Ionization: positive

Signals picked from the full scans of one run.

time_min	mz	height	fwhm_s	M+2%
1.80	148.080	1.2e1	5	-
1.81	130.054	4.5e1	4	-
1.83	130.969	4.2e1	5	-
1.84	158.964	8.0e1	8	-
1.84	113.023	1.8e1	5	-
1.88	137.081	2.0e1	3	-
1.92	170.048	4.5e1	3	-
1.93	145.962	8.8e0	3	-
1.94	139.024	1.6e1	5	-
1.96	391.283	6.1e0	2	-
1.99	128.952	1.9e1	4	-
2.00	229.135	1.7e1	4	-
2.00	145.955	9.1e0	4	-
2.01	114.987	8.1e0	7	-
2.03	154.990	1.9e1	8	-
2.03	122.040	7.1e0	4	-
2.04	133.109	6.5e1	2	-
2.06	165.057	1.1e1	2	-
2.08	128.947	1.4e1	4	-
2.08	110.018	9.1e0	2	-
2.09	114.967	1.3e1	4	-
2.09	129.042	1.0e1	4	-
2.09	154.956	7.1e0	6	-
2.10	141.962	7.6e1	20	-
2.10	186.961	3.4e1	3	-
2.10	210.923	8.1e0	3	-
2.11	101.039	9.1e0	3	-
2.11	229.142	1.8e1	6	-
2.11	143.033	5.7e0	3	-
2.13	156.982	7.8e0	4	-
2.15	111.024	3.6e1	14	-
2.15	158.007	2.7e1	8	-
2.15	102.017	1.3e1	5	-
2.16	241.147	1.1e1	5	-
2.16	142.957	7.1e0	8	-
2.16	123.042	1.5e1	4	-
2.16	139.958	5.1e0	5	-
2.17	229.151	7.3e1	5	-
2.18	128.955	2.5e1	5	-
2.18	143.043	1.8e1	5	-
2.19	186.955	2.8e1	6	-
2.20	259.056	2.0e1	4	-
2.20	112.031	1.3e1	4	-
2.20	115.967	3.5e0	4	-
2.22	236.948	1.1e1	7	-
2.22	112.972	7.1e0	5	-
2.22	171.146	3.0e0	5	-
2.23	111.021	3.3e1	4	-
2.23	156.968	1.4e1	6	-
2.23	149.955	9.1e0	5	-
2.23	275.922	4.1e0	4	-
2.23	102.105	4.1e0	6	-
2.24	130.970	5.7e1	14	-
2.27	114.969	1.5e1	5	-
2.27	142.962	8.8e0	4	-
2.27	102.014	6.1e0	6	-
2.27	141.965	6.8e1	7	-
2.27	111.024	4.3e1	10	-
2.28	112.010	9.3e0	4	-
2.30	365.106	6.8e0	4	-
2.33	143.964	1.6e1	3	-
2.33	100.512	6.8e0	5	-
2.35	185.977	8.1e0	6	-
2.36	171.159	3.0e0	4	-
2.37	141.959	6.3e1	9	-
2.38	141.963	6.3e1	4	-
2.38	100.507	6.1e0	6	-
2.43	321.091	3.2e1	5	-
2.44	130.972	6.7e1	13	-
2.44	113.966	3.4e1	7	-
2.44	143.069	3.2e1	4	-
2.47	129.049	8.6e0	9	-
2.50	102.097	5.1e0	4	-
2.51	141.964	7.0e1	9	-
2.57	130.012	9.1e0	6	-
2.60	145.949	9.9e0	4	-
2.61	102.024	8.1e0	4	-
2.62	141.960	4.8e1	6	-
2.62	100.518	1.0e1	5	-
2.64	112.985	4.1e0	4	-
2.65	129.036	1.1e1	7	-
2.65	102.099	9.1e0	5	-
2.65	475.050	8.1e0	4	-
2.66	143.955	1.0e1	3	-
2.66	158.004	2.5e1	5	-
2.66	227.095	2.1e1	2	-
2.67	113.968	4.2e1	9	-
2.67	128.962	2.5e1	4	-
2.67	171.990	1.3e1	5	-
2.68	120.086	4.1e0	3	-
2.69	139.032	1.2e1	4	-
2.71	424.160	2.8e1	3	-
2.71	405.152	7.7e1	4	-
2.72	130.971	6.8e1	9	-
2.72	100.502	6.1e0	4	-
2.76	186.956	4.8e1	6	-
2.76	110.014	1.5e1	5	-
2.81	101.046	1.1e1	5	-
2.82	110.020	2.2e1	5	-
2.83	145.930	1.3e1	2	-
